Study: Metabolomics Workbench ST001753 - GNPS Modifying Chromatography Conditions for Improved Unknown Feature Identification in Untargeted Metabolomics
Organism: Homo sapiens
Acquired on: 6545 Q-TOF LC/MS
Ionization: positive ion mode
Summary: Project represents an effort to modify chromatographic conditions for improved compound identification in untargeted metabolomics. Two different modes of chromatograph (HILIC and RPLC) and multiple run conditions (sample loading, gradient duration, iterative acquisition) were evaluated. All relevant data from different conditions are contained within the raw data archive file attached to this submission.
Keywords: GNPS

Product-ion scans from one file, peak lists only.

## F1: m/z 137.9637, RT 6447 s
121.0893: 100, 49.9465: 57, 92.0496: 56, 92.9680: 53, 81.9378: 27

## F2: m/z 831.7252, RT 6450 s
831.7241: 100, 551.5612: 69, 772.4986: 29, 814.7837: 28, 569.5687: 27, 122.0678: 25, 549.5406: 24, 552.4300: 23
823.5657: 23, 184.0726: 20, 745.4603: 20, 813.7838: 18, 566.8853: 17, 522.4558: 17, 120.9136: 16, 623.3069: 16
797.5176: 15, 558.5594: 14

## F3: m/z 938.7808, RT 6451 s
46.0655: 100, 938.7687: 24, 921.7479: 18, 603.5353: 17, 639.4860: 15, 341.2983: 12, 577.5181: 11, 584.9504: 8
871.6788: 8, 180.9483: 7, 256.1718: 6, 665.5067: 6, 203.1785: 6, 903.7206: 6, 195.1102: 5, 637.4754: 5
315.1927: 5, 617.5076: 5

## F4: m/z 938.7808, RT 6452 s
46.0653: 100, 140.0644: 23, 327.2253: 19, 639.4924: 18, 577.5106: 18, 665.5110: 18, 871.6653: 17, 603.5323: 13
921.7407: 12, 100.1092: 11, 327.2420: 11, 119.0842: 10, 201.1255: 10, 199.1423: 10, 226.9514: 10, 651.1028: 10
301.2145: 9, 637.4897: 8

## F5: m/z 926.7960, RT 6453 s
926.7861: 100, 632.3668: 12, 153.0904: 10, 127.0706: 8, 877.7094: 7, 391.7679: 7, 128.0796: 6, 599.4963: 6
257.1877: 6, 600.5027: 6, 261.2087: 6, 878.7291: 5, 578.5170: 4, 586.3674: 4, 585.5194: 4, 339.2889: 4
404.1998: 4, 46.0657: 4

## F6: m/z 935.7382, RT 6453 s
935.7278: 100, 875.7068: 42, 626.5268: 29, 624.5041: 25, 623.5013: 24, 876.7053: 14, 625.5171: 12, 137.0487: 11
233.1848: 10, 614.4922: 10, 257.2232: 9, 731.7108: 9, 811.0426: 7, 275.1992: 7, 136.0505: 7, 340.2905: 6
287.2330: 6, 600.5102: 6

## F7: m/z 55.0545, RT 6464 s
54.9377: 100, 53.9384: 23, 54.9629: 2

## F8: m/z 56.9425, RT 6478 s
56.9419: 100, 41.0224: 67

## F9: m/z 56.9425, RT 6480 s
56.9401: 100, 40.0251: 16

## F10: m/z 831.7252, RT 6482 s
46.0660: 100, 831.7338: 82, 321.2477: 46, 649.5145: 45, 605.5385: 40, 604.5333: 31, 813.7874: 26, 471.8098: 26
676.5237: 22, 567.4151: 21, 321.1347: 21, 773.5174: 20, 221.0861: 19, 575.4590: 19, 124.1202: 17, 680.4090: 17
772.4960: 16, 813.4967: 15

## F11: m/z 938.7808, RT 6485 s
46.0661: 100, 938.7809: 39, 639.4901: 11, 163.0731: 7, 281.2278: 7, 855.7133: 6, 315.1889: 6, 309.2141: 6
549.4421: 6, 577.5131: 6, 140.0641: 5, 776.7767: 4, 169.1000: 4

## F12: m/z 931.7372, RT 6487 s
931.7308: 100, 333.2373: 3, 46.0647: 3, 286.9898: 2, 603.5250: 2, 659.8015: 2, 925.6989: 2, 267.1351: 2
614.4788: 2, 898.0964: 1, 912.8041: 1, 681.8112: 1, 305.9758: 1, 196.1251: 1, 244.2122: 1, 165.1577: 1
896.7784: 1, 511.2659: 1
